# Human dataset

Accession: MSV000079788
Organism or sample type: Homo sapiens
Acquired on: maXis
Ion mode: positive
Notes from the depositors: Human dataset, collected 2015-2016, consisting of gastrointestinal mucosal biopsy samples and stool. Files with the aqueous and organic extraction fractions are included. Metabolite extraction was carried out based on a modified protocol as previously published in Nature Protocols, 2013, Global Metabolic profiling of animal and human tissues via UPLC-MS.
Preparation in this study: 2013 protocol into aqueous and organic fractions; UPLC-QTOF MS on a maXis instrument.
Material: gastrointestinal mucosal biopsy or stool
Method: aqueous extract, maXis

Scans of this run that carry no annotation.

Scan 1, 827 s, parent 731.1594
BEGIN PEAKS
> 108.0857 4
> 115.0765 5
> 117.0921 6
> 175.1340 4
> 357.8931 4
> 388.2369 4
> 402.2488 6
> 403.2491 5
> 409.2579 5
> 438.2864 5
> 447.2910 4
> 463.2864 5
> 467.8171 4
> 482.2933 5
> 504.3259 5
> 532.3428 4
> 549.3439 5
> 562.8569 4
> 565.3611 4
> 621.4240 4
> 662.4395 6
> 699.4911 4
> 710.4557 4
> 714.5994 4
> 725.9066 5
> 728.4899 5
> 728.5781 6
> 731.1542 100
END PEAKS

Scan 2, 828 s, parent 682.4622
BEGIN PEAKS
> 117.0896 4
> 137.1100 4
> 166.1310 3
> 208.1379 5
> 299.1265 5
> 339.2752 3
> 349.2673 3
> 351.1929 3
> 357.2744 3
> 360.2086 3
> 380.2587 3
> 389.2513 6
> 402.2689 4
> 431.2692 3
> 447.2883 7
> 460.3029 3
> 505.3291 4
> 549.3588 3
> 666.5974 3
> 677.0707 3
> 677.8731 3
> 679.1241 4
> 679.5297 3
> 680.2617 3
> 680.5287 4
> 680.5726 3
> 682.4606 100
END PEAKS

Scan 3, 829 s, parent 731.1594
BEGIN PEAKS
> 117.0901 3
> 135.1260 3
> 157.1224 4
> 175.1330 3
> 186.1224 5
> 223.1412 3
> 286.1863 3
> 358.2207 3
> 371.2279 3
> 415.9427 3
> 447.3039 4
> 466.7889 3
> 496.3176 4
> 500.3289 3
> 504.3291 3
> 545.3583 3
> 549.3851 3
> 563.3524 4
> 621.4259 3
> 679.4534 4
> 682.4666 4
> 682.8345 3
> 696.4596 3
> 709.4699 3
> 727.4893 4
> 728.6693 3
> 729.4706 5
> 731.1594 100
END PEAKS

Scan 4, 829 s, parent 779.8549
BEGIN PEAKS
> 191.1225 5
> 302.2012 4
> 305.6848 4
> 386.7191 5
> 409.2763 10
> 409.7880 4
> 430.3259 5
> 447.2838 6
> 464.2863 4
> 497.3242 6
> 501.0815 4
> 544.8549 4
> 545.3706 6
> 562.3618 7
> 579.8312 4
> 621.4268 6
> 679.4540 6
> 725.4703 4
> 726.4936 7
> 726.7970 5
> 737.2592 4
> 742.3638 4
> 746.1917 6
> 767.3239 5
> 776.5319 6
> 777.5397 5
> 777.8645 5
> 779.8542 100
END PEAKS

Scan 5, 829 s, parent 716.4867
BEGIN PEAKS
> 117.0908 8
> 137.1054 7
> 157.1251 5
> 175.1320 5
> 233.1658 6
> 245.1485 6
> 273.1834 6
> 313.1940 11
> 339.2706 6
> 340.2554 6
> 405.1995 5
> 409.2656 5
> 414.2975 6
> 438.2886 5
> 438.7944 6
> 447.2950 6
> 477.3091 8
> 482.3128 6
> 496.3260 5
> 505.3276 5
> 525.8424 6
> 563.3741 6
> 577.5074 5
> 593.3734 5
> 603.4192 5
> 661.9786 5
> 668.0089 5
> 716.4830 100
END PEAKS

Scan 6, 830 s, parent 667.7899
BEGIN PEAKS
> 108.0868 11
> 117.0905 6
> 157.0998 5
> 157.1251 13
> 166.1240 10
> 175.1343 9
> 185.1148 4
> 186.1214 5
> 233.1727 7
> 244.1635 9
> 313.1962 5
> 351.7339 5
> 368.8873 4
> 373.8886 5
> 389.2517 7
> 390.2652 6
> 396.2404 5
> 447.2831 5
> 467.3163 9
> 505.3349 5
> 545.3715 5
> 554.8774 5
> 607.3926 7
> 621.4033 6
> 622.0284 7
> 661.8557 5
> 664.4244 8
> 667.7845 100
END PEAKS

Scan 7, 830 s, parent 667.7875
BEGIN PEAKS
> 108.0868 8
> 117.0920 11
> 175.1335 8
> 215.1641 6
> 233.1782 16
> 273.1898 10
> 317.1900 7
> 322.7078 6
> 355.2135 6
> 364.3249 11
> 366.2278 7
> 380.2498 7
> 389.2499 6
> 400.7664 6
> 429.2807 7
> 447.2947 7
> 491.3151 13
> 496.3209 13
> 505.3299 6
> 563.3792 8
> 564.3694 8
> 603.4022 8
> 621.4241 12
> 622.0233 8
> 647.6830 6
> 657.9802 7
> 664.4368 7
> 667.7866 100
END PEAKS

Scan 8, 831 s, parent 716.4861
BEGIN PEAKS
> 133.0945 10
> 157.1214 14
> 173.1183 9
> 175.1322 9
> 186.1186 12
> 189.0700 8
> 195.1466 11
> 197.1098 7
> 215.1470 12
> 230.1579 9
> 233.1736 11
> 237.1363 8
> 244.1287 7
> 331.2048 12
> 339.2589 10
> 347.2023 9
> 392.2122 7
> 405.2494 8
> 414.3012 12
> 420.2587 9
> 424.2680 7
> 447.2861 19
> 563.3389 9
> 646.3669 7
> 673.3792 7
> 709.4838 10
> 714.7142 11
> 716.4810 100
END PEAKS

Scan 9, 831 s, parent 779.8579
BEGIN PEAKS
> 97.0291 12
> 101.0955 14
> 117.0931 12
> 157.0975 12
> 171.1041 13
> 195.8061 11
> 206.1397 11
> 231.1372 12
> 342.1735 12
> 361.1798 12
> 427.2494 14
> 456.7813 11
> 479.7817 13
> 491.2533 11
> 492.6570 12
> 521.3611 11
> 548.0088 13
> 595.0638 12
> 637.4371 13
> 679.4464 16
> 680.4443 13
> 690.9794 13
> 724.4485 14
> 729.0142 13
> 737.4979 13
> 777.1791 13
> 777.5239 16
> 779.8529 100
END PEAKS

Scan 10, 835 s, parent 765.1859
BEGIN PEAKS
> 115.0752 8
> 133.0864 8
> 157.1285 8
> 173.1313 8
> 215.1282 7
> 309.2475 11
> 331.2187 7
> 355.2590 9
> 357.2794 6
> 381.2294 9
> 391.2339 6
> 405.2522 6
> 464.2879 8
> 465.2787 7
> 466.2832 8
> 467.2961 7
> 480.2720 10
> 483.3070 8
> 488.2744 12
> 505.3393 6
> 541.3163 6
> 545.3874 6
> 563.3788 7
> 737.5010 7
> 739.5074 8
> 761.4720 8
> 763.5322 9
> 765.1840 100
END PEAKS

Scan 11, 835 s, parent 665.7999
BEGIN PEAKS
> 117.0964 34
> 157.1032 39
> 175.1336 43
> 273.1920 36
> 302.2049 53
> 309.2313 37
> 364.3315 77
> 366.3478 35
> 371.2399 74
> 380.2494 44
> 389.2501 63
> 409.2641 48
> 429.2793 37
> 438.2833 93
> 438.7934 35
> 447.2924 87
> 467.8060 51
> 496.3268 84
> 505.3299 74
> 506.3424 37
> 554.3563 57
> 563.3744 61
> 621.4162 52
> 663.4558 100
> 663.6856 48
> 663.7767 65
> 663.9387 85
> 664.0996 37
END PEAKS

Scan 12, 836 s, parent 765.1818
BEGIN PEAKS
> 148.0045 7
> 166.0861 10
> 175.1284 6
> 233.1720 7
> 273.2033 6
> 302.1329 6
> 303.1674 6
> 337.2558 9
> 389.2465 11
> 409.2632 9
> 409.7895 11
> 438.3081 9
> 438.7847 7
> 447.2821 8
> 452.2927 6
> 463.2655 6
> 464.2839 10
> 465.2798 7
> 466.2900 8
> 480.2713 9
> 496.3352 9
> 539.0178 7
> 562.8729 6
> 760.9647 8
> 763.5128 6
> 763.5787 12
> 763.5911 8
> 765.1843 100
END PEAKS

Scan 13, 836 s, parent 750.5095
BEGIN PEAKS
> 142.9421 12
> 157.1237 8
> 339.2707 6
> 347.1969 6
> 380.2362 7
> 381.2697 6
> 391.0403 6
> 403.2786 6
> 409.2658 7
> 429.2770 6
> 438.7812 6
> 450.2504 6
> 454.2884 7
> 460.3028 7
> 472.3482 6
> 485.5537 6
> 505.3284 8
> 525.3480 7
> 549.3613 6
> 561.3580 7
> 567.3817 6
> 690.2636 6
> 735.4809 8
> 747.9884 10
> 748.2382 10
> 748.5168 10
> 748.5558 6
> 750.5076 100
END PEAKS

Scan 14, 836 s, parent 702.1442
BEGIN PEAKS
> 105.0740 8
> 175.1343 13
> 186.1252 12
> 244.1756 7
> 351.2281 7
> 372.7506 8
> 375.2291 12
> 380.2438 10
> 389.2459 7
> 404.7558 9
> 417.2444 8
> 438.2901 8
> 447.2923 12
> 466.8064 7
> 547.3527 7
> 561.3583 8
> 571.3708 7
> 631.3923 7
> 651.9147 7
> 667.4501 13
> 699.4697 7
> 699.9520 11
> 700.2172 11
> 700.4901 15
> 702.1384 100
END PEAKS

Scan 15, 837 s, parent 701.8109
BEGIN PEAKS
> 115.0742 5
> 157.1240 7
> 175.1295 5
> 177.1177 6
> 186.1215 5
> 233.1764 5
> 344.2310 5
> 361.2275 5
> 371.2405 5
> 375.2355 5
> 380.2420 6
> 389.2469 5
> 409.2766 6
> 419.2656 5
> 431.2789 4
> 438.2901 8
> 487.3335 5
> 489.3076 5
> 496.8362 4
> 519.3423 6
> 535.3456 5
> 562.3574 4
> 603.9033 4
> 621.4092 6
> 684.1384 4
> 699.9513 10
> 700.2048 5
> 701.8069 100
END PEAKS

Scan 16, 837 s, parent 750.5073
BEGIN PEAKS
> 117.0915 6
> 133.0910 6
> 158.0951 4
> 174.0665 4
> 175.1331 7
> 185.1175 4
> 206.1400 5
> 233.1732 7
> 347.2146 7
> 379.2336 7
> 389.2574 4
> 390.2653 5
> 431.2575 5
> 445.8651 5
> 447.2811 5
> 467.8127 5
> 475.6931 4
> 487.4762 4
> 504.3196 5
> 505.3390 5
> 511.3399 6
> 511.8291 4
> 563.3796 7
> 680.4518 6
> 745.1864 4
> 748.2418 5
> 748.7424 5
> 750.5061 100
END PEAKS

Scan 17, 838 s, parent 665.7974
BEGIN PEAKS
> 108.0869 50
> 175.1305 45
> 186.1232 69
> 233.1759 61
> 322.2055 45
> 380.2502 49
> 389.2521 77
> 405.3447 39
> 409.2599 69
> 437.2669 44
> 438.3037 45
> 438.7866 46
> 447.2912 49
> 467.3106 100
> 496.3275 45
> 496.8387 78
> 554.3705 52
> 621.4177 54
> 623.0299 40
> 662.7736 73
> 663.1101 50
> 663.4572 86
> 663.4971 66
> 663.6871 52
> 663.9552 53
END PEAKS

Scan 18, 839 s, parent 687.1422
BEGIN PEAKS
> 108.0873 82
> 117.0974 52
> 157.1244 61
> 175.1307 100
> 191.0263 48
> 192.1143 44
> 215.1678 60
> 233.1773 92
> 273.1886 54
> 291.2078 48
> 294.1768 47
> 313.2000 48
> 331.2011 76
> 400.2575 51
> 433.2665 60
> 445.2885 81
> 447.2962 59
> 468.3092 45
> 483.3239 51
> 496.3544 56
> 496.8140 45
> 547.3990 45
> 619.4003 59
> 621.4006 77
> 683.1341 48
> 684.4972 45
> 685.4214 45
END PEAKS

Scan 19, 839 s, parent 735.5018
BEGIN PEAKS
> 108.0834 4
> 115.0736 8
> 117.0932 6
> 156.0995 4
> 165.0872 5
> 252.1511 5
> 314.1903 4
> 408.2626 4
> 454.2882 5
> 464.2770 5
> 477.2989 5
> 507.3246 4
> 521.3298 4
> 548.9506 5
> 621.4519 5
> 627.3445 4
> 651.4283 5
> 653.4993 5
> 654.0708 4
> 682.4569 5
> 691.4590 4
> 732.4971 6
> 732.5978 4
> 733.0720 5
> 733.2280 5
> 733.4911 8
> 733.7477 5
> 735.4963 100
END PEAKS

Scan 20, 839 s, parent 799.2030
BEGIN PEAKS
> 117.0987 6
> 137.1102 8
> 157.1306 5
> 216.1452 5
> 291.2214 6
> 296.1497 5
> 453.2822 5
> 522.3207 5
> 537.3178 6
> 545.0826 5
> 554.3624 6
> 563.6662 6
> 576.3735 5
> 585.3796 5
> 619.3827 6
> 621.4160 7
> 681.4757 6
> 726.4698 5
> 740.8085 5
> 764.1024 5
> 766.4875 5
> 770.0112 6
> 781.5345 5
> 784.5242 7
> 792.4592 5
> 795.5200 11
> 796.5040 6
> 799.2010 100
END PEAKS

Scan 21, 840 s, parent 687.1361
BEGIN PEAKS
> 108.0860 8
> 117.0919 7
> 137.1067 8
> 157.1245 12
> 166.1274 7
> 175.1317 7
> 186.1209 7
> 215.1386 6
> 255.1508 7
> 371.2074 6
> 389.2501 11
> 409.2690 5
> 438.7934 8
> 447.2859 8
> 449.2924 7
> 467.3060 6
> 487.3269 6
> 496.8245 8
> 525.3472 13
> 554.3688 8
> 563.3797 7
> 564.5880 6
> 621.4127 7
> 664.0336 6
> 665.4513 7
> 677.5744 6
> 679.4507 13
> 687.1303 100
END PEAKS

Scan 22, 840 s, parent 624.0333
BEGIN PEAKS
> 393.9703 3
> 413.9767 2
> 475.9921 3
> 477.9883 6
> 540.0039 12
> 558.0138 4
> 622.0285 100
> 624.0314 2
END PEAKS

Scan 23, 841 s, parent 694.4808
BEGIN PEAKS
> 117.0923 60
> 157.1025 79
> 299.1738 53
> 323.2704 49
> 380.2497 63
> 380.7570 68
> 389.2473 49
> 402.2515 54
> 402.7607 47
> 409.2613 100
> 416.3158 96
> 427.2787 50
> 431.2754 82
> 433.2772 67
> 438.2869 82
> 447.2938 55
> 460.2975 62
> 460.7880 49
> 467.2979 53
> 496.3192 64
> 496.8238 55
> 518.3431 94
> 576.3906 55
> 665.4266 63
> 679.4519 59
> 691.7965 57
> 692.1276 54
> 692.4468 71
END PEAKS

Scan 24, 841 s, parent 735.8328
BEGIN PEAKS
> 108.0859 8
> 115.0727 6
> 117.0898 11
> 175.1334 5
> 184.0670 6
> 224.1472 5
> 366.4489 6
> 387.2343 7
> 402.2570 5
> 419.2527 8
> 453.2902 11
> 464.2803 7
> 477.3193 5
> 496.3173 7
> 525.3462 8
> 563.3875 8
> 577.3450 5
> 586.3915 6
> 612.3940 7
> 628.4400 5
> 679.4611 5
> 697.3349 5
> 701.5135 5
> 733.4921 6
> 733.5021 5
> 734.3280 6
> 735.8313 100
END PEAKS

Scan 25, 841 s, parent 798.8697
BEGIN PEAKS
> 133.0859 12
> 157.1007 13
> 157.1232 11
> 166.0871 11
> 177.1164 12
> 233.1663 10
> 267.1612 7
> 388.7648 8
> 422.4133 8
> 435.9611 8
> 438.2856 12
> 467.3094 10
> 485.9614 8
> 490.0545 7
> 503.3282 8
> 519.3547 8
> 526.3264 7
> 558.3349 7
> 635.1532 7
> 679.4233 7
> 727.4786 8
> 747.9655 8
> 752.0006 10
> 774.6904 8
> 795.5464 13
> 795.8715 7
> 796.8672 9
> 798.8689 100
END PEAKS

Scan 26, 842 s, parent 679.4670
BEGIN PEAKS
> 117.0916 27
> 175.1315 33
> 186.1221 41
> 233.1736 30
> 331.2164 32
> 351.2201 36
> 389.2461 41
> 409.2674 57
> 409.7623 45
> 438.2824 50
> 438.7878 29
> 447.2885 57
> 466.2985 27
> 467.3047 59
> 468.3127 27
> 496.3242 100
> 496.8278 38
> 504.3166 26
> 505.3262 48
> 525.3504 26
> 583.3810 39
> 603.4076 33
> 621.4139 27
> 677.4540 45
> 677.5047 43
> 677.7795 40
> 677.9636 28
> 679.4600 41
END PEAKS

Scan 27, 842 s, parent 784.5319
BEGIN PEAKS
> 101.0595 5
> 132.1002 7
> 137.1086 5
> 177.1175 6
> 228.8105 10
> 233.1386 5
> 326.1672 5
> 329.2042 5
> 377.2411 5
> 419.2586 6
> 429.3089 5
> 438.7789 8
> 467.3051 7
> 479.0325 5
> 491.2977 5
> 502.2585 9
> 503.3339 5
> 504.2585 5
> 506.3519 5
> 513.9806 5
> 555.8575 5
> 556.3522 6
> 563.1513 5
> 563.8531 5
> 701.7986 5
> 737.5233 6
> 781.8672 8
> 784.5276 100
END PEAKS

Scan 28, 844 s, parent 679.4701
BEGIN PEAKS
> 117.0906 31
> 175.1328 48
> 233.1741 33
> 313.2003 30
> 331.2130 40
> 351.2296 33
> 380.2440 73
> 380.7434 47
> 389.2544 49
> 409.2619 46
> 409.7684 31
> 437.2808 41
> 438.2895 100
> 438.7885 39
> 439.2924 36
> 447.2899 73
> 448.3017 42
> 466.8005 38
> 467.3062 93
> 467.8018 48
> 496.3278 59
> 496.8347 61
> 525.3521 73
> 554.3729 59
> 583.3863 37
> 621.4061 67
> 661.9377 33
> 677.4399 43
END PEAKS

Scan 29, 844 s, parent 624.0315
BEGIN PEAKS
> 393.9691 3
> 415.9718 2
> 455.9867 3
> 475.9926 3
> 477.9896 5
> 540.0034 12
> 541.0073 3
> 558.0177 5
> 622.0286 100
> 624.0323 4
END PEAKS

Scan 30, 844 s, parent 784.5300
BEGIN PEAKS
> 115.0717 5
> 138.0685 5
> 148.0005 7
> 157.1232 5
> 187.1158 4
> 203.0855 5
> 282.2006 5
> 447.2883 7
> 452.2799 5
> 486.2575 6
> 498.8167 5
> 502.2418 8
> 503.2573 9
> 519.8384 6
> 537.6876 5
> 547.4736 5
> 555.3998 5
> 555.8501 5
> 563.3724 5
> 659.0889 5
> 679.4589 6
> 720.7524 5
> 743.0258 5
> 743.9809 6
> 756.4365 5
> 780.1174 5
> 780.5121 5
> 784.5221 100
END PEAKS

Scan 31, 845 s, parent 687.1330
BEGIN PEAKS
> 117.0946 3
> 157.1018 2
> 233.1766 3
> 273.1835 2
> 313.2018 2
> 371.2396 3
> 389.2498 3
> 390.2444 2
> 409.2619 3
> 409.7699 2
> 429.2818 2
> 438.2766 3
> 447.2924 3
> 496.3286 3
> 496.8274 2
> 505.3332 3
> 525.8499 4
> 563.3720 2
> 583.8986 2
> 621.4217 4
> 670.9496 2
> 679.4557 3
> 682.7547 2
> 687.1320 100
END PEAKS

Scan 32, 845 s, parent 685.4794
BEGIN PEAKS
> 157.1015 47
> 175.1338 72
> 186.1278 71
> 195.0078 50
> 244.1629 88
> 351.2138 64
> 380.2365 63
> 389.2506 93
> 409.2660 100
> 438.7961 55
> 445.2824 68
> 447.2887 57
> 487.3348 47
> 496.3328 96
> 496.8283 59
> 505.3305 78
> 525.8538 80
> 545.3739 54
> 554.8634 56
> 563.3719 64
> 583.3857 61
> 621.4121 63
> 679.4581 100
> 680.4528 96
> 681.4703 56
> 682.4685 92
> 682.5679 51
> 682.7932 66
END PEAKS

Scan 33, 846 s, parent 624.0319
BEGIN PEAKS
> 393.9695 3
> 455.9854 3
> 475.9936 3
> 477.9870 4
> 540.0037 12
> 541.0103 2
> 558.0153 4
> 622.0286 100
> 624.0301 3
END PEAKS

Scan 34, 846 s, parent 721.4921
BEGIN PEAKS
> 117.0939 10
> 137.1070 8
> 166.0656 8
> 175.1332 10
> 195.1407 10
> 233.1700 13
> 295.1951 9
> 307.9753 8
> 345.1919 10
> 389.2503 13
> 439.5006 8
> 490.3103 14
> 505.3459 8
> 533.3252 7
> 545.3463 8
> 547.8713 10
> 651.4282 10
> 667.4369 9
> 679.4372 12
> 687.4534 7
> 692.5510 7
> 701.8161 8
> 709.4487 10
> 716.5431 8
> 718.8677 12
> 719.4849 7
> 719.5774 8
> 721.4833 100
END PEAKS

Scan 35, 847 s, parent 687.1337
BEGIN PEAKS
> 115.0744 2
> 133.0855 2
> 175.1313 2
> 197.1117 3
> 233.1717 3
> 313.1990 2
> 322.2023 2
> 350.2091 2
> 351.7297 3
> 371.2340 3
> 380.2431 6
> 389.2451 3
> 390.2596 2
> 429.2747 3
> 438.2876 3
> 447.2885 4
> 448.2990 2
> 467.3040 4
> 496.3278 3
> 496.8214 3
> 505.3304 3
> 525.8519 2
> 554.3712 3
> 583.3812 3
> 621.4116 4
> 640.4156 2
> 680.4485 3
> 687.1313 100
END PEAKS

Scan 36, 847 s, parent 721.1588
BEGIN PEAKS
> 117.0910 9
> 137.0997 7
> 175.1307 8
> 233.1729 11
> 335.2112 6
> 409.2693 6
> 429.2633 7
> 438.2831 11
> 448.2750 6
> 484.3245 6
> 487.3293 6
> 542.6924 6
> 554.3618 12
> 575.3315 9
> 577.3661 6
> 613.4190 8
> 621.4136 6
> 637.4476 8
> 649.9243 7
> 663.4544 8
> 668.1172 11
> 668.4619 12
> 680.9045 6
> 717.4661 9
> 718.4572 7
> 719.4846 11
> 719.5777 7
> 721.1550 100
END PEAKS

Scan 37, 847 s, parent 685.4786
BEGIN PEAKS
> 157.0978 41
> 204.1533 53
> 313.1938 72
> 331.2092 45
> 371.2459 50
> 380.7555 48
> 389.2432 93
> 409.2706 47
> 409.7599 48
> 438.2852 49
> 438.7768 39
> 447.2899 48
> 467.3011 43
> 496.3271 48
> 505.3280 63
> 524.8398 46
> 525.8517 43
> 526.3420 42
> 554.8793 39
> 561.3454 38
> 583.8857 44
> 661.4501 42
> 670.4650 46
> 679.4637 100
> 682.1381 40
> 682.4586 90
> 683.5674 67
END PEAKS

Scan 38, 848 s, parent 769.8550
BEGIN PEAKS
> 97.0684 6
> 108.0839 4
> 117.0939 10
> 186.1199 6
> 356.1858 5
> 389.2491 5
> 405.2323 7
> 409.2604 6
> 462.2638 4
> 467.3070 6
> 467.8130 5
> 488.2734 5
> 488.3001 5
> 504.8264 5
> 533.3421 4
> 577.3708 6
> 604.3947 4
> 635.3841 5
> 666.0765 4
> 678.4302 5
> 679.4647 5
> 680.4728 6
> 717.5075 4
> 737.0542 4
> 739.5255 5
> 767.5186 5
> 768.2883 8
> 769.8538 100
END PEAKS

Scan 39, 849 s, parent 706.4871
BEGIN PEAKS
> 108.0845 10
> 117.0934 11
> 137.1043 10
> 175.1356 8
> 186.1217 7
> 233.1750 7
> 287.2108 8
> 345.1992 9
> 371.2292 8
> 389.2477 10
> 390.2564 9
> 409.2670 9
> 505.3252 8
> 549.3684 9
> 555.9393 7
> 584.3787 8
> 621.4134 10
> 667.1863 8
> 677.4521 8
> 679.4680 11
> 680.4464 9
> 686.7991 10
> 703.4677 18
> 703.9531 13
> 704.2061 7
> 704.2448 7
> 704.4667 12
> 706.4805 100
END PEAKS

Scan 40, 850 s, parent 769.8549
BEGIN PEAKS
> 244.9256 5
> 267.1678 6
> 347.2104 6
> 380.2511 7
> 388.2354 6
> 389.2414 6
> 400.7856 5
> 438.7999 6
> 447.2837 6
> 482.3265 8
> 488.2812 9
> 489.2961 7
> 497.3067 5
> 519.3108 6
> 536.8389 6
> 563.3655 11
> 603.3989 7
> 612.7095 6
> 637.4209 7
> 665.7479 6
> 720.8406 7
> 731.5912 6
> 737.5015 5
> 745.4257 5
> 767.5131 7
> 768.0026 8
> 768.3397 6
> 769.8554 100
END PEAKS

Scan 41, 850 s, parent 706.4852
BEGIN PEAKS
> 117.0928 5
> 133.0854 4
> 157.1045 6
> 175.1322 5
> 194.8522 4
> 224.1681 5
> 262.1204 4
> 314.1918 4
> 342.2144 6
> 371.2483 4
> 380.2354 7
> 407.7643 4
> 409.2635 6
> 438.7916 6
> 453.2859 6
> 456.6542 4
> 467.3055 5
> 487.3210 5
> 496.8428 5
> 621.4248 7
> 622.4147 5
> 666.9124 4
> 693.1161 4
> 703.4651 5
> 703.7005 4
> 703.9677 6
> 704.8492 7
> 706.4780 100
END PEAKS

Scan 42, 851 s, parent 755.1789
BEGIN PEAKS
> 108.0886 5
> 137.1055 10
> 144.0173 6
> 192.1172 5
> 233.1708 7
> 371.2320 6
> 417.2673 5
> 424.2809 9
> 426.0619 5
> 438.2801 8
> 447.2830 9
> 454.2995 6
> 466.0071 5
> 474.2880 5
> 535.3387 6
> 558.3541 5
> 569.9161 6
> 593.3956 6
> 701.8022 7
> 714.9778 7
> 719.4870 5
> 737.4903 5
> 740.0129 5
> 751.2459 5
> 751.4971 11
> 751.5383 7
> 752.7916 5
> 755.1787 100
END PEAKS

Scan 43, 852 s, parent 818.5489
BEGIN PEAKS
> 380.2461 23
> 394.7367 21
> 409.7722 20
> 431.2828 19
> 432.2544 19
> 447.2949 19
> 473.7421 22
> 498.3059 20
> 561.8725 21
> 635.4396 32
> 646.4689 21
> 653.4981 26
> 706.8326 19
> 707.7748 22
> 726.4811 19
> 755.8533 19
> 764.8544 19
> 765.5024 31
> 776.0119 19
> 794.2671 19
> 797.2482 19
> 814.9395 20
> 815.2975 19
> 815.5367 39
> 815.7499 19
> 816.0598 24
> 816.7971 23
> 818.5463 100
END PEAKS

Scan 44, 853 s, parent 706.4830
BEGIN PEAKS
> 166.1220 3
> 175.1300 7
> 195.1482 3
> 233.1677 3
> 255.1591 4
> 371.2389 3
> 380.2491 4
> 387.2276 3
> 389.2395 3
> 400.7658 3
> 438.2849 3
> 447.2874 4
> 447.3332 3
> 475.2943 3
> 487.8233 3
> 505.3332 6
> 554.3669 6
> 583.9025 2
> 621.4219 3
> 679.4437 3
> 687.1211 3
> 700.0120 2
> 703.4706 3
> 703.9521 2
> 704.2144 3
> 704.4656 3
> 704.5363 2
> 706.4796 100
END PEAKS

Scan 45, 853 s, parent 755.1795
BEGIN PEAKS
> 263.7825 5
> 273.1854 7
> 313.1908 8
> 331.2043 7
> 380.2499 7
> 394.9740 7
> 400.2492 8
> 409.2639 9
> 420.2648 6
> 447.2830 8
> 453.8023 5
> 502.2677 5
> 540.3472 7
> 540.8464 8
> 554.3780 5
> 563.3784 5
> 621.4120 5
> 621.7278 5
> 696.7731 5
> 706.4834 14
> 706.7374 5
> 714.4670 5
> 715.0045 6
> 742.4404 5
> 751.1715 5
> 752.2477 6
> 752.6375 5
> 755.1769 100
END PEAKS

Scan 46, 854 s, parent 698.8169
BEGIN PEAKS
> 117.0915 37
> 215.1424 49
> 313.2010 29
> 380.2444 88
> 380.7438 31
> 389.2497 34
> 390.2522 32
> 400.2665 35
> 409.2629 54
> 409.7617 42
> 438.2848 100
> 438.7871 25
> 447.2953 45
> 466.2972 45
> 467.3035 48
> 495.3153 29
> 495.8078 25
> 496.3337 45
> 496.8338 31
> 524.3412 27
> 525.3422 40
> 525.8401 46
> 545.3603 24
> 563.3781 28
> 583.3900 26
> 661.4412 26
> 679.4594 35
> 697.1303 38
END PEAKS

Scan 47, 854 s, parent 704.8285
BEGIN PEAKS
> 117.0916 48
> 175.1339 100
> 186.1252 75
> 233.1730 50
> 342.2159 56
> 351.2175 45
> 380.2369 71
> 389.2428 85
> 409.2614 95
> 438.2935 44
> 438.7963 44
> 445.2837 46
> 447.2910 55
> 467.7993 45
> 496.8235 72
> 525.8505 51
> 545.3663 46
> 563.3760 65
> 621.4101 48
> 679.4628 70
> 690.9698 47
> 701.8068 58
> 702.1469 48
> 702.4672 78
END PEAKS

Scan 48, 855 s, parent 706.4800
BEGIN PEAKS
> 166.1260 2
> 215.1400 3
> 322.1968 2
> 351.7271 2
> 371.7446 2
> 380.2400 2
> 389.2488 2
> 409.2641 2
> 409.7647 3
> 429.2829 2
> 438.2851 5
> 447.2888 3
> 467.3008 3
> 467.8084 2
> 496.3283 2
> 496.8266 3
> 497.3297 2
> 525.3433 3
> 525.8508 2
> 554.3693 2
> 563.3711 3
> 621.4254 2
> 679.4597 3
> 703.7053 2
> 703.9590 2
> 704.4913 2
> 706.4814 100
END PEAKS

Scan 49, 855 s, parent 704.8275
BEGIN PEAKS
> 157.1064 41
> 175.1322 66
> 186.1242 99
> 244.1619 41
> 389.2494 45
> 409.2636 55
> 409.7746 37
> 438.7845 38
> 447.2923 67
> 467.3049 51
> 496.3257 100
> 504.3271 35
> 505.3339 45
> 525.8454 39
> 555.3745 41
> 583.4077 34
> 621.4177 44
> 661.4556 41
> 679.4603 59
> 701.4836 47
> 701.8024 79
> 702.1397 56
> 702.4726 39
> 702.8005 40
END PEAKS

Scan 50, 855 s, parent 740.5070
BEGIN PEAKS
> 177.1098 8
> 186.1224 14
> 232.1401 9
> 255.1618 9
> 276.1653 10
> 371.2327 10
> 438.2846 8
> 447.2907 9
> 461.2718 11
> 463.5528 7
> 501.0775 12
> 505.3262 9
> 549.3380 10
> 554.8513 9
> 563.3700 8
> 576.3864 7
> 686.7756 14
> 687.4687 15
> 687.7932 12
> 719.4843 8
> 721.4794 8
> 721.8235 7
> 726.2289 8
> 728.1287 7
> 737.2168 9
> 737.4740 7
> 738.7734 9
> 740.5038 100
END PEAKS

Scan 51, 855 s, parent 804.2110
BEGIN PEAKS
> 117.0927 12
> 323.1909 13
> 359.2123 13
> 398.7325 11
> 438.7833 12
> 467.3097 22
> 505.3491 13
> 513.3148 12
> 526.3358 14
> 538.0062 13
> 554.3639 12
> 569.8747 12
> 621.4053 14
> 649.0977 11
> 699.7812 12
> 736.1578 12
> 745.8369 14
> 755.1783 11
> 762.4842 13
> 764.2789 12
> 767.9042 12
> 774.1037 13
> 784.5487 12
> 801.0006 12
> 801.8626 15
> 802.2571 12
> 802.5309 17
> 804.2100 100
END PEAKS
